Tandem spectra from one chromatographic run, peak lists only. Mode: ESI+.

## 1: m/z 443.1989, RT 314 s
          mz     Relative
=========================
    443.1974          100
    142.9042           18
    363.2374            8
    155.0355            4
    160.9172            3
    123.0424            3
     89.0158            2
    127.0393            2
    177.0598            2
     97.0209            2
    109.0258            2
    163.1190            2
    209.0520            2
    255.0983            2

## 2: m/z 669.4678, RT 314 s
          mz     Relative
=========================
    669.4677          100
    655.3167           13
    173.1256           12
    599.2553            6
    115.0730            5
    429.2734            3
    656.3203            3
     80.9854            3
    369.1740            3
    666.5242            2
    231.1724            2
    667.4835            2
    371.1494            2
    371.2289            2

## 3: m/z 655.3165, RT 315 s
          mz     Relative
=========================
    543.1863          100
    599.2537           82
    655.3187           65
    369.1706           58
    313.1043           54
    600.2551           36
    180.9977           28
    544.1876           20
    653.5295           20
    283.0915           17
    370.1741           15
    227.0228           12
    487.1205           11
    174.9870           11

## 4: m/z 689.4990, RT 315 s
          mz     Relative
=========================
    689.4975          100
    686.4418           10
    687.4458            4
    687.5091            2
    375.2108            1
    267.1041            1
    123.0062            1
    355.0627            1
    686.5445            1
    355.2703            1
    281.2303            1
    687.5894            1
    269.1158            1
    686.5167            1

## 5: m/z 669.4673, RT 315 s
          mz     Relative
=========================
    669.4690          100
    173.1246           13
    655.3160           12
    115.0729            8
    599.2520            6
    656.3193            3
    275.1755            3
    117.0516            2
    123.0040            2
    667.5033            2
    485.3423            2
    202.1506            2
    600.2562            2
    666.5841            2

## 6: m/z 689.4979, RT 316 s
          mz     Relative
=========================
    689.4969          100
    686.4405           20
    687.4464           11
    687.5206            4
    686.5358            3
    265.1227            3
    267.1035            3
    269.1205            2
    420.2380            2
    547.4743            2
    297.2239            2
    123.0046            2
    313.1477            2
    193.0558            2

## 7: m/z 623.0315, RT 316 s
          mz     Relative
=========================
    623.0323          100
    540.0028           93
    477.9846           37
    558.0131           29
    393.9624           21
    475.9898           20
    455.9807           18
    541.0069           12
    413.9685           11
    415.9621           10
    331.9385           10
    351.9486            8
    289.9233            6
    621.4377            6

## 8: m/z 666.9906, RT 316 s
          mz     Relative
=========================
    173.1230          100
    495.2622           61
    664.4619           54
    665.4728           45
    115.0740           45
    552.3256           35
    551.3297           35
    608.3885           29
    665.4300           29
    665.2993           28
    496.2657           26
    664.3005           24
    275.1858           22
    174.1292           20

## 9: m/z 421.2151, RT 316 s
          mz     Relative
=========================
    341.2534          100
    155.0382           99
     81.0246           53
    109.0246           43
    127.0391           42
    342.2555           26
    419.2273           16
    123.0418           12
    419.1807           10
    365.1833           10
    237.0867           10
     85.0563           10
    277.1226            9
    181.0531            9

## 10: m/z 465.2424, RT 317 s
          mz     Relative
=========================
    385.2824          100
    386.2859           25
    463.3702            6

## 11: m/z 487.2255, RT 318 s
          mz     Relative
=========================
    487.2272          100
    447.3394           19
    142.9041           10
    367.2711            7
    448.3383            3
    209.0532            3
    407.2619            3
    485.3694            2
    485.2307            2
    485.2773            2
    155.0382            2
    133.0538            2
    363.2286            2
    283.0960            2

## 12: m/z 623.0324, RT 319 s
          mz     Relative
=========================
    623.0316          100
    540.0038           90
    477.9826           36
    558.0128           26
    475.9871           19
    393.9608           19
    455.9832           14
    415.9618           10
    351.9459            9
    331.9380            9
    413.9676            9
    541.0062            8
    289.9269            7
    457.9746            6

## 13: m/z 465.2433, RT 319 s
          mz     Relative
=========================
    385.2821          100
    386.2869           25

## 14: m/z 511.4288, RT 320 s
          mz     Relative
=========================
    511.4293          100
    429.3105           47
    430.3170           15
    431.3162            2

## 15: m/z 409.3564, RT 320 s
          mz     Relative
=========================
    409.3553          100
    371.1543           27
    179.0393           15
    368.3766           13
    223.0707           10
    221.0886            9
    249.1241            8
    407.2339            8
    295.1335            7
    407.1983            7
    205.0627            7
    193.0579            7
    267.1015            7
    351.2031            6

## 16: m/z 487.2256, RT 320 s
          mz     Relative
=========================
    487.2246          100
    447.3366           33
    142.9039           11
    485.3755            9
    419.3629            6
    197.0500            6
    177.0867            5
    237.0893            5
    448.3385            5
    149.0619            4
    177.0590            4
    235.1015            4
    367.2645            4
    137.0289            4

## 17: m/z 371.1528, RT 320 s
          mz     Relative
=========================
    368.3774          100
    369.3795           51
    368.4115           46
    371.1553           29
    369.4223           24
    369.2874           19
    102.0493           13
    101.0200            7
    111.0426            7
    237.0897            7
    311.1324            7
    165.0189            7
    113.0187            7
    269.9766            6

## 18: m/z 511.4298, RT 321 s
          mz     Relative
=========================
    511.4289          100
    429.3115           92
    430.3143           22
    282.2618            6
    431.3177            5

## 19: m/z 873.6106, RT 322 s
          mz     Relative
=========================
    873.6080          100
    186.0961           14
    175.1022           13
    621.4171           11
    447.2883           11
    679.4677           10
    233.1536           10
    737.5031           10
    117.0525            9
    389.2405            8
    563.3757            8
    215.1219            7
    505.3344            7
    622.4192            6

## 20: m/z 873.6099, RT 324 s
          mz     Relative
=========================
    873.6089          100
    186.0953           13
    621.4134           13
    117.0532           13
    447.2861           13
    737.4989           10
    175.1040           10
    157.0894            9
    622.4207            8
    738.5013            8
    679.4672            7
    853.5880            7
    563.3699            7
    781.5311            7

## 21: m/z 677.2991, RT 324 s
          mz     Relative
=========================
    677.2990          100
    409.1669           15
    675.5154            9
    621.2329            6
    551.3264            3
    622.2446            3
    471.1255            3
    495.2614            2
    607.3873            2
    281.2327            2
    137.0215            2
    410.1675            2
    144.0141            2
    115.0452            1

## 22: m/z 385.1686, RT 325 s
          mz     Relative
=========================
    385.1684          100
    109.0631            6
    255.0997            6
    181.0571            5
    179.0381            5
    382.3915            5
     97.0231            5
    165.0196            4
     98.9412            4
    195.0689            4
    197.0511            4
    343.1143            4
    109.0246            4
    368.3159            3

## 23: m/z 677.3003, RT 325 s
          mz     Relative
=========================
    677.2993          100
    409.1669           12
    621.2333           10
    675.5190            5
    471.1327            4
    495.2564            4
    607.3929            3
    551.3294            3
    133.0506            3
    177.0836            3
    622.2332            3
    410.1713            2
    197.0511            2
    209.0528            2

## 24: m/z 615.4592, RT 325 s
          mz     Relative
=========================
    615.4589          100
    613.4980           23
    499.3519            4
    267.0658            3
    123.0030            3
    613.3431            3
    181.0549            3
    473.3410            2
    144.0130            2
    295.1382            2
    195.0743            2
    503.3345            2
    385.1778            1
    533.3442            1

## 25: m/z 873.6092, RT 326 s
          mz     Relative
=========================
    873.6091          100
    737.5056           16
    175.1035           15
    795.5481           12
    621.4146           12
    117.0521           11
    679.4647           10
    563.3756           10
    781.5297            9
    505.3309            9
    186.0953            9
    233.1522            8
    447.2899            7
    389.2408            6

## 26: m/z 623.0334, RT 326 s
          mz     Relative
=========================
    623.0307          100
    540.0020           92
    477.9839           32
    558.0141           31
    620.3129           17
    455.9793           15
    393.9597           15
    475.9873           12
    415.9632           11
    413.9691           10
    331.9397           10
    541.0091            8
    619.3121            7
    621.3070            7

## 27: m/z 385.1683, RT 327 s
          mz     Relative
=========================
    385.1679          100
    382.3891            4
    123.0066            4
    163.0833            3
    181.0538            3
    179.0769            3
    124.0495            3
    137.0215            3
     95.0455            3
     95.0036            3
    383.1995            2
    123.0449            2
    179.0433            2
    343.1246            2

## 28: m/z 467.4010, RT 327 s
          mz     Relative
=========================
    467.4015          100
    385.1691            4
    386.1726            2
    124.0490            1
    123.0044            1
    209.0539            1
    368.3421            1
    281.1244            1
    465.2234            1

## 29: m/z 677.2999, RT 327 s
          mz     Relative
=========================
    677.2999          100
    409.1656           12
    327.1893            9
    133.0507            8
    621.2288            7
    675.5095            5
    674.4880            4
    551.3273            4
    607.3956            3
    495.2598            3
    115.0468            3
    209.0533            2
    123.0461            2
    410.1686            2

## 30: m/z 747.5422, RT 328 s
          mz     Relative
=========================
    747.5411          100
    649.4490           39
    650.4544           15
    385.1682            4
    745.5800            4
    651.4583            4
    745.5347            3
    744.5651            2
    123.0431            2

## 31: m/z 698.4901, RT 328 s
          mz     Relative
=========================
    698.4898          100
    605.4265           20
    373.1725           18
    133.0494           12
    223.0726           12
    173.1258           11
    231.1717           10
    335.2090            9
    115.0719            8
    385.1675            8
    695.5420            6
    177.0829            5
     89.0157            5
    117.0527            5

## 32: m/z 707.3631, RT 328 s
          mz     Relative
=========================
    707.3651          100
    704.5182           66
    705.5221           32
    703.5099            9
    705.3878            6
    353.1482            3
    587.4094            3

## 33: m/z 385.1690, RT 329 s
          mz     Relative
=========================
    385.1683          100
    382.3945           10
    237.0914            8
    123.0043            7
    130.1240            7
    383.4006            7
     98.9415            6
    123.0429            5
    255.1067            5
    383.1634            5
    119.0483            4
    209.0539            4
    383.2614            4
    137.0629            4

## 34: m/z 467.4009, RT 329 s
          mz     Relative
=========================
    467.4009          100
    385.1669            6
    124.0478            2
    295.1356            2
    465.2352            2
    249.0919            1
    235.1092            1
    214.2309            1
    137.0209            1
    223.0715            1
    403.1874            1
    386.1673            1
    293.1578            1
    163.0437            1

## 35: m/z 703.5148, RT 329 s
          mz     Relative
=========================
    703.5144          100
    605.4232            6
    701.5539            4
    606.4263            2
    700.2894            2
    700.4275            1
    375.2003            1
    385.1671            1
    700.5558            1
    699.9890            1
    700.5186            1
    701.4852            1
    419.2318            1
    701.4168            1

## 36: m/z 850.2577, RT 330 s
          mz     Relative
=========================
    355.0595          100
    429.0807           32
    299.0452           31
    223.0383           27
    847.6534           25
    371.0900           24
    356.0619           23
    359.0222           17
    284.9878           16
    571.4252           16
    300.0467           16
    848.6455           14
    430.0783           12
    357.0539           11

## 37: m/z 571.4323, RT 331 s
          mz     Relative
=========================
    571.4319          100
    569.4726           20
    569.3057            2
    459.3053            1
    181.0540            1
    137.0222            1
    568.4543            1

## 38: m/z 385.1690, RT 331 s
          mz     Relative
=========================
    382.3927          100
    385.1676           75
    383.4009           50
    214.1911           20
    383.1687           16
    255.1022           15
    142.9028           11
    200.2104            9
    183.0330            9
    215.1969            7
    123.0046            6
    123.0429            6
    209.0532            5
    144.9009            4

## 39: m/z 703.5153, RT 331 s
          mz     Relative
=========================
    703.5149          100
    701.5597            4
    701.4907            3
    605.4167            2
    385.1665            2
    181.0545            2
    701.3982            1
    700.4159            1
    295.1405            1
    179.0374            1
    701.3496            1
    223.0685            1
    700.2713            1
    447.2647            1

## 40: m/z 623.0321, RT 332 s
          mz     Relative
=========================
    623.0320          100
    540.0021           84
    477.9846           27
    558.0129           26
    475.9886           20
    393.9603           18
    455.9836           13
    621.5103           12
    541.0049           11
    413.9673           10
    289.9256            8
    331.9386            7
    415.9664            7
    373.9522            6

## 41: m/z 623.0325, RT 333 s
          mz     Relative
=========================
    623.0319          100
    540.0028           88
    477.9841           32
    558.0157           32
    393.9596           20
    475.9874           19
    455.9797           16
    621.5023           15
    331.9413           13
    413.9686           13
    415.9642           11
    541.0018           10
    351.9489            6
    289.9253            6

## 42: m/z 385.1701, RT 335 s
          mz     Relative
=========================
    383.1727          100
    385.1698           69
    142.9047           65
    255.1007           10
    123.0037           10
    183.0337           10
    303.2126           10
    181.0570            9
    139.0412            9
    382.3934            9
    123.0451            8
    135.0484            8
    137.0241            8
    151.0423            8

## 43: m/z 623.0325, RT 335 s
          mz     Relative
=========================
    623.0338          100
    540.0026           99
    477.9820           33
    558.0151           32
    621.5047           24
    475.9868           17
    393.9601           15
    455.9817           14
    415.9608           13
    351.9508           12
    413.9689           11
    541.0059           10
    331.9395           10
    621.4255            8

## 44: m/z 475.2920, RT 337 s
          mz     Relative
=========================
    251.0263          100
    307.0936           96
    363.1612           55
    308.0974           19
    364.1662           18
    252.0300           13
    473.3384            8
    173.0498            6
    419.2261            5

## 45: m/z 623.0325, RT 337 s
          mz     Relative
=========================
    623.0337          100
    540.0027           72
    621.5054           34
    477.9838           32
    558.0115           32
    475.9888           21
    393.9619           21
    413.9724           17
    455.9802           11
    415.9624           11
    351.9484           10
    289.9279            9
    541.0106            8
    329.9442            8

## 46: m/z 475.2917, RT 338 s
          mz     Relative
=========================
    307.0943          100
    251.0270           98
    363.1612           74
    308.0972           25
    364.1646           22
    252.0302           13
    473.3339            7
    419.2276            6
    147.0822            4

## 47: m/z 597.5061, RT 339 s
          mz     Relative
=========================
    597.5056          100
    124.0498           27
    122.0590            9
    125.0512            2
    363.1601            2
    595.4944            1
    595.3882            1

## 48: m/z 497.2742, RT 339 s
          mz     Relative
=========================
    497.2749          100
    441.2106           35
    442.2114           13
    495.4370           10
    385.1508            6
    295.1353            6
    237.0898            6
    495.2415            5
    209.0536            4
    251.1005            4
    223.0707            4
    495.2935            4
    109.0597            4
    123.0416            3

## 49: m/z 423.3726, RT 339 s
          mz     Relative
=========================
    423.3743          100
    421.2062           20
    385.1663           14
    237.0867            8
    209.0545            8
    235.1083            8
    123.0044            7
    193.0581            7
    177.0604            7
    384.1781            7
    341.2517            6
    207.0711            6
    179.0386            6
    309.1515            6

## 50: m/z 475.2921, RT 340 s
          mz     Relative
=========================
    251.0260          100
    307.0942          100
    363.1610           73
    308.0971           19
    364.1638           17
    252.0305           14
    365.1657            5
    419.2273            4

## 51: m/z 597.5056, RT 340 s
          mz     Relative
=========================
    597.5052          100
    124.0496           53
    122.0590           14
    125.0532            4
    363.1599            3
    595.3812            2

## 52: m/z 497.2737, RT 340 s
          mz     Relative
=========================
    497.2758          100
    441.2108           32
    495.4363           12
    181.0523            7
    495.2415            7
    193.0567            7
    237.0872            7
    123.0036            6
    442.2157            5
    251.1076            5
    177.0613            4
    494.5576            4
    443.2141            4
    235.1073            3

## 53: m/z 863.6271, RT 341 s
          mz     Relative
=========================
    863.6279          100
    283.2464            6
    284.2474            4
    777.5529            3
    778.5540            2
    285.2555            2
    311.1286            1
    861.6680            1
    278.2005            1
    209.0536            1
    859.6710            1
    861.5648            1
    277.1986            1
    860.6631            1

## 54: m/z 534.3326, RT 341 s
          mz     Relative
=========================
    363.1600          100
    307.0936           66
    251.0261           34
    419.2271           24
    364.1631           23
    497.2732           20
    308.0966           11
    441.2064            6
    475.3013            5
    282.2621            5
    420.2283            5

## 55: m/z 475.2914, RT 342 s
          mz     Relative
=========================
    307.0941          100
    251.0266           92
    363.1609           63
    364.1628           21
    308.0975           19
    252.0299           14
    473.3407            8
    269.0381            5
    473.2962            4

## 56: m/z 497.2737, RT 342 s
          mz     Relative
=========================
    497.2765          100
    441.2124           28
    495.2476           16
    494.5636           12
    123.0040           11
    495.4426           11
    193.0556           10
    251.1070            7
    123.0412            6
    223.0682            6
    195.0742            6
    113.0204            6
    181.0588            6
    137.0221            6

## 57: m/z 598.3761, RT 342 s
          mz     Relative
=========================
    124.0496          100
    122.0593           26
    125.0539            8
    363.1605            7
    237.0889            6
    165.0613            5
    181.0541            4

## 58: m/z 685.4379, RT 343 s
          mz     Relative
=========================
    685.4399          100
    683.5418           12
    683.4881           11
    682.5224            4
    295.1358            4
    385.1657            4
    209.0544            3
    513.2562            3
    123.0051            3
    238.0916            3
    682.5765            3
    323.1328            3
    399.1390            3
    519.2552            2

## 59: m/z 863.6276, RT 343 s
          mz     Relative
=========================
    863.6293          100
    123.0042           16
    283.2465           15
    209.0526           11
    181.0533            8
    427.2018            8
    861.5455            7
    451.2193            7
    860.5834            6
    202.1521            6
    278.1999            6
    861.4963            6
    195.0698            6
    777.5823            6

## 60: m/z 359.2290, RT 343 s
          mz     Relative
=========================
    359.2292          100
    357.2466            8
    357.1416            4
    149.0658            2
    185.0852            2

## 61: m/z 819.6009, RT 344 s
          mz     Relative
=========================
    819.6014          100
    283.2462            5
    284.2506            4
    285.2519            2
    817.6448            1
    123.0026            1
    816.6506            1
    197.0500            1
    427.2028            1
    119.0483            1
    278.2001            1
    255.0969            1
    166.0643            1

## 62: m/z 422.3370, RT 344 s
          mz     Relative
=========================
    141.9978          100
    422.3366           84
    144.0138           46
    325.2560           16
    112.9895            8
    142.9989            8
    363.1642            6
    237.0886            5
    145.0160            5
    113.9985            5
    124.0481            4

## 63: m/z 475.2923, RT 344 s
          mz     Relative
=========================
    251.0258          100
    307.0936           82
    363.1601           72
    308.0958           17
    364.1630           16
    473.3427            8
    252.0333            7
    151.0607            6
    181.0576            5

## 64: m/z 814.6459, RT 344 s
          mz     Relative
=========================
    283.2455          100
    284.2493           21
    814.6448           10
    277.1976            9

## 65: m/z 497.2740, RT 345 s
          mz     Relative
=========================
    497.2747          100
    441.2078           24
    181.0562           17
    495.2421           16
    442.2133           14
    193.0566           13
    179.0779           12
    494.5581           12
    277.1215           11
    253.0867           10
    235.1069            9
    495.4340            9
    123.0024            9
    233.0889            8

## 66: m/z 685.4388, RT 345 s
          mz     Relative
=========================
    685.4374          100
    682.5648            9
    683.5518            8
    329.1428            5
    427.2010            4
    513.2522            3
    237.0862            3
    683.4342            3
    123.0033            3
    137.0222            3
    369.1740            3
    253.0874            3
    195.0746            2
    569.3156            2

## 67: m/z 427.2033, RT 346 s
          mz     Relative
=========================
    427.2026          100
    142.9044           20
    347.2373            9
    237.0865            8
    385.1666            7
    123.0041            4
    137.0235            4
    197.0529            3
    124.0496            3
    221.0885            3
    295.1309            3
    181.0549            3
    255.0996            3
    425.2386            3

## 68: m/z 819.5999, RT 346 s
          mz     Relative
=========================
    819.5997          100
    427.2039            9
    283.2405            6
    816.6420            5
    369.1826            5
    309.1148            4
    517.2719            4
    157.0538            4
    325.2567            4
    115.0735            4
    194.0629            4
    197.0481            4
    817.5966            4
    421.2511            3

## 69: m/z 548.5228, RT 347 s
          mz     Relative
=========================
    195.0958          100
    133.0499           32
     89.0157           21
    177.0833           14
    151.0634            9
    196.0966            6
    545.4048            5
    546.4108            5
    123.0040            5
    251.1046            5
    107.0296            4

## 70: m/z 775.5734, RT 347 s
          mz     Relative
=========================
    775.5735          100
    283.2444            2
    284.2475            2
    772.6282            1
    285.2519            1
    773.6172            1
    277.1965            1

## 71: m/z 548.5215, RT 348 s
          mz     Relative
=========================
    195.0959          100
    133.0502           36
     89.0146           14
    177.0819            8
    151.0636            7
    196.0993            7
    107.0303            5
    124.0492            4

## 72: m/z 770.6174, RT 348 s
          mz     Relative
=========================
    283.2455          100
    284.2488           19
    770.6180            7
    277.1963            6

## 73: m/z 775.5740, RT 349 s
          mz     Relative
=========================
    775.5728          100
    284.2470            2
    773.6170            2
    283.2441            2
    195.0724            1
    471.2260            1
    771.5997            1
    277.1935            1
    278.1999            1
    295.1360            1
    773.5431            1
    772.6100            1
    285.2469            1
    123.0043            1

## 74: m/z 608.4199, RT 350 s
          mz     Relative
=========================
    608.4203          100
    605.4782            4
    123.0063            3
    309.1157            3
    606.4703            3
    605.4345            2
    197.0513            2
    237.0851            2
    606.4374            2
    255.1020            2
    251.1042            2
    309.1528            2
    277.1219            2
    605.3970            2

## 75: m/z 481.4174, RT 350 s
          mz     Relative
=========================
    481.4184          100
    123.0035            9
    209.0544            9
    479.2528            7
    237.0870            7
    479.2158            7
    397.1719            5
    177.0616            4
     97.0225            4
    235.0703            4
    195.0751            4
    321.1584            4
    441.2317            4
    191.0383            4

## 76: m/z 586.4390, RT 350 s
          mz     Relative
=========================
    474.3058          100
    583.4884           98
    584.4907           56
    530.3742           33
    418.2405           30
    586.4465           28
    475.3120           24
    362.1767           18
    163.0431            9
    531.3783            8
    325.1463            7
    419.2455            6
    137.0221            6
    237.0874            6

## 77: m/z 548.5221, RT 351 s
          mz     Relative
=========================
    195.0949          100
    133.0503           40
    545.3958           29
    209.0900           16
    151.0597           14
    177.0836           13
    181.0544           13
    124.0481           13
    211.0659           12
     89.0154           12
    235.1061           10
    293.1619           10
    546.4092           10
    369.2899            9

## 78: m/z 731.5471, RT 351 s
          mz     Relative
=========================
    731.5468          100
    729.5923            1
    283.2460            1
    284.2507            1
    687.4482            1

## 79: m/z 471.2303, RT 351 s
          mz     Relative
=========================
    471.2305          100
    142.9044           13
    469.3053           10
    307.0930            6
    363.1597            5
    391.2670            4
    469.2360            3
    251.0265            3
    237.0889            3
    123.0028            2
    209.0532            2
    385.1711            2
    283.0988            2
    193.0556            2

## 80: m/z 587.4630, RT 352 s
          mz     Relative
=========================
    587.4634          100
    585.4484           98
    584.4946           20
    123.0033            8
    474.3058            6
    181.0527            4

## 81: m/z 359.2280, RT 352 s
          mz     Relative
=========================
    359.2277          100
    357.2549            7
    123.0462            5
    357.1394            5
    124.0502            4
    153.0562            4
    209.0548            4
    121.0607            4
    191.0414            3
    357.2043            3
    151.0448            3
    316.1212            3

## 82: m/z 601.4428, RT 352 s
          mz     Relative
=========================
    475.3697          100
    124.0501           52
    476.3713           26
    599.4518           10
    515.2576            8
    598.5090            8
    197.0515            7
    599.5394            6
    123.0421            6
    545.3811            6
    239.0987            5
    477.3761            5
    599.3253            5
    281.1183            4

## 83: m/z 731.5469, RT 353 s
          mz     Relative
=========================
    731.5462          100
    729.5881            1
    283.2459            1
    284.2488            1

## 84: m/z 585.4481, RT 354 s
          mz     Relative
=========================
    585.4464          100
    583.4871           27
    123.0049            2
    582.4743            2
    237.0893            2
    579.9304            2
    281.1214            1
    583.3057            1
    333.1537            1
    457.3493            1
    313.1478            1
    166.0645            1
    211.0696            1

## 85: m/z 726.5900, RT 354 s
          mz     Relative
=========================
    685.4366          100
    283.2456           94
    686.4414           41
    284.2478           18
    687.4510           12
    608.3929           10
    495.2649           10
    551.3244            9
    552.3303            8
    607.3915            7
    664.4641            7
    496.2574            7
    726.5935            6
    121.0266            5

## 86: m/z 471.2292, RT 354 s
          mz     Relative
=========================
    471.2303          100
    469.3112           33
    363.1624           19
    251.0240           18
    307.0928           16
    142.9042           15
    121.0231           10
    124.0512            9
    469.3829            9
    181.0565            8
    237.0895            8
    193.0590            6
    197.0484            6
    223.0695            6

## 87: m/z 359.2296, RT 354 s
          mz     Relative
=========================
    359.2275          100
    123.0451            5
    357.1405            4
    137.0597            4
    179.0773            4
    181.0582            3
    111.0044            3

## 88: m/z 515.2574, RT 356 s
          mz     Relative
=========================
    515.2594          100
    395.3064            5
    123.0043            5
    142.9053            5
    237.0883            5
    363.1638            3
    181.0571            3
    209.0526            3
    197.0493            3
    193.0585            2
    411.2990            2
    253.1197            2
    513.2562            2
    195.0700            2

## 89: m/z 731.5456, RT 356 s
          mz     Relative
=========================
    731.5459          100
    729.5925           21
    728.5680           14
    123.0035           12
    687.4362           11
    729.5221           10
    728.4728            9
    329.1421            9
    237.0949            8
    138.0291            7
    195.0740            7
    457.3450            7
    179.0361            6
    311.1288            6

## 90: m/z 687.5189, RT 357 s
          mz     Relative
=========================
    687.5186          100
    685.4365            4
    685.5601            1
    283.2464            1

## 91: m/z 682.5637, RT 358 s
          mz     Relative
=========================
    283.2465          100
    284.2482           22
    679.5479            8
    551.3233            6
    277.1981            5
    327.1865            4
    133.0496            4

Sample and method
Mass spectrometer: impact HD
This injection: run type: medium control; extract: methanol; C18 solid phase extraction; material: culture supernatant (exometabolome)
Study: Pseudo-nitzschia multistriata
